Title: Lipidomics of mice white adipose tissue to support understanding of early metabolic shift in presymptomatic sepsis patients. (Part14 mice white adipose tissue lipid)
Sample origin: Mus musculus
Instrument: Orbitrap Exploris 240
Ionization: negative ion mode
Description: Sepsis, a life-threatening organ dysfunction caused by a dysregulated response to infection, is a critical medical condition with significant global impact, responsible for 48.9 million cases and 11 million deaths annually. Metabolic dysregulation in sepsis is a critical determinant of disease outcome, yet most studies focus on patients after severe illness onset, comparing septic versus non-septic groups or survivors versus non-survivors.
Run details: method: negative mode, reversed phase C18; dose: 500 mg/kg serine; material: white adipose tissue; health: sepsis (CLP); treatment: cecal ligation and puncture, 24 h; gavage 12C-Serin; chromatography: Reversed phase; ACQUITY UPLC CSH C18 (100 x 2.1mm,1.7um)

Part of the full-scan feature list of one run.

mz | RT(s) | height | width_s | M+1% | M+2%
1489.250 | 905 | 1.4e5 | 5 | - | -
239.060 | 905 | 7.3e5 | 5 | - | -
313.078 | 905 | 5.4e5 | 4 | 21 | 13
224.027 | 905 | 3.5e5 | 3 | 6 | 6
297.047 | 905 | 3.2e5 | 3 | - | -
225.025 | 905 | 2.9e5 | 3 | - | -
744.139 | 905 | 2.1e5 | 9 | 74 | 38
1278.302 | 905 | 1.3e5 | 7 | 99 | 82
1490.235 | 907 | 1.9e5 | 7 | - | -
229.921 | 911 | 1.3e5 | 8 | - | -
261.892 | 911 | 2.3e5 | 8 | - | -
205.840 | 911 | 2.2e5 | 8 | - | -
263.889 | 913 | 1.5e5 | 8 | - | -
207.837 | 913 | 2.2e5 | 8 | - | -
215.868 | 913 | 1.6e5 | 8 | - | -
502.138 | 913 | 1.5e5 | 8 | 29 | 58
1447.965 | 915 | 5.5e5 | 5 | 89 | 40
1469.947 | 915 | 1.5e5 | 5 | 86 | 52
297.047 | 916 | 1.7e5 | 4 | - | -
224.027 | 917 | 2.3e5 | 3 | 9 | -
225.025 | 917 | 1.8e5 | 3 | - | -
207.837 | 922 | 2.2e5 | 7 | - | -
502.138 | 923 | 1.5e5 | 7 | - | -
205.840 | 924 | 2.2e5 | 7 | - | -
223.028 | 926 | 1.1e6 | 4 | - | -
224.027 | 926 | 1.3e5 | 3 | - | -
1449.980 | 928 | 2.4e5 | 5 | 91 | 46
223.028 | 936 | 7.3e5 | 5 | - | -
223.028 | 954 | 5.5e5 | 5 | - | -
271.921 | 957 | 1.3e5 | 314 | - | -
261.892 | 966 | 3.1e5 | 284 | - | -
215.868 | 971 | 2.1e5 | 160 | - | -
294.953 | 971 | 1.7e5 | 105 | 21 | -
362.941 | 971 | 1.6e5 | 206 | - | -
209.834 | 971 | 1.4e5 | 12 | - | -
221.889 | 971 | 1.3e5 | 13 | - | -
219.892 | 971 | 1.3e5 | 69 | - | -
207.837 | 972 | 3.8e5 | 13 | - | -
205.840 | 972 | 3.7e5 | 13 | - | -
219.845 | 972 | 2.7e5 | 77 | - | -
221.025 | 972 | 2.4e5 | 13 | - | -
226.966 | 972 | 2.4e5 | 63 | 14 | 16
229.921 | 972 | 2.1e5 | 118 | - | -
221.842 | 972 | 1.8e5 | 63 | - | -
231.918 | 972 | 1.4e5 | 91 | 11 | 20
491.359 | 1013 | 1.6e5 | 8 | 33 | -
377.273 | 1014 | 1.3e5 | 58 | - | -
502.138 | 1069 | 2.0e5 | 289 | - | -
504.135 | 1097 | 1.4e5 | 276 | - | -
492.109 | 1128 | 1.3e5 | 236 | - | -
303.939 | 1135 | 1.4e5 | 244 | - | -
494.106 | 1137 | 1.2e5 | 218 | 35 | -
263.889 | 1140 | 2.0e5 | 292 | - | -
401.925 | 1225 | 1.6e5 | 165 | - | -
299.919 | 1236 | 1.2e5 | 141 | - | -
265.951 | 1248 | 1.9e5 | 177 | - | -
333.938 | 1249 | 2.3e5 | 184 | - | -
469.913 | 1249 | 1.6e5 | 100 | - | -
605.888 | 1250 | 1.3e5 | 103 | - | -
238.932 | 1251 | 2.9e5 | 210 | - | -
367.906 | 1256 | 2.0e5 | 167 | - | -
374.906 | 1258 | 2.1e5 | 121 | - | -
306.919 | 1259 | 3.8e5 | 118 | - | -
442.894 | 1259 | 2.3e5 | 104 | - | -
646.856 | 1259 | 1.8e5 | 63 | - | -
537.901 | 1259 | 1.5e5 | 92 | - | -
510.881 | 1260 | 2.6e5 | 84 | - | -
578.869 | 1260 | 2.4e5 | 83 | - | -
714.843 | 1260 | 1.9e5 | 7 | - | -
217.866 | 1260 | 1.7e5 | 10 | - | -
556.816 | 1260 | 1.3e5 | 7 | - | -
371.901 | 1261 | 5.1e5 | 15 | 10 | -
439.888 | 1261 | 5.0e5 | 8 | - | -
430.928 | 1261 | 4.1e5 | 7 | 18 | 23
643.850 | 1261 | 3.1e5 | 7 | - | -
507.876 | 1261 | 3.0e5 | 7 | - | -
575.863 | 1261 | 2.7e5 | 7 | - | -
711.838 | 1261 | 2.6e5 | 6 | - | -
343.995 | 1261 | 2.6e5 | 11 | - | -
770.864 | 1261 | 2.4e5 | 5 | 33 | -
779.824 | 1261 | 2.0e5 | 7 | - | -
488.828 | 1261 | 1.6e5 | 11 | - | -
847.812 | 1261 | 1.5e5 | 5 | - | -
915.800 | 1261 | 1.3e5 | 5 | 67 | -
621.859 | 1261 | 1.3e5 | 5 | - | -
727.812 | 1261 | 1.2e5 | 8 | - | -
410.812 | 1261 | 1.2e5 | 17 | - | -
850.817 | 1261 | 1.2e5 | 6 | - | -
362.941 | 1262 | 1.2e6 | 7 | 22 | 15
520.910 | 1262 | 1.1e6 | 7 | 10 | 4
294.953 | 1262 | 8.4e5 | 9 | 16 | 14
656.885 | 1262 | 7.7e5 | 5 | 12 | -
724.872 | 1262 | 6.3e5 | 5 | 13 | -
792.859 | 1262 | 4.2e5 | 5 | 15 | -
604.871 | 1262 | 4.1e5 | 6 | - | -
672.859 | 1262 | 4.1e5 | 5 | - | -
566.903 | 1262 | 4.0e5 | 6 | 24 | 17
634.890 | 1262 | 3.7e5 | 6 | 28 | 18
536.884 | 1262 | 3.4e5 | 5 | - | -
468.896 | 1262 | 3.4e5 | 5 | - | -
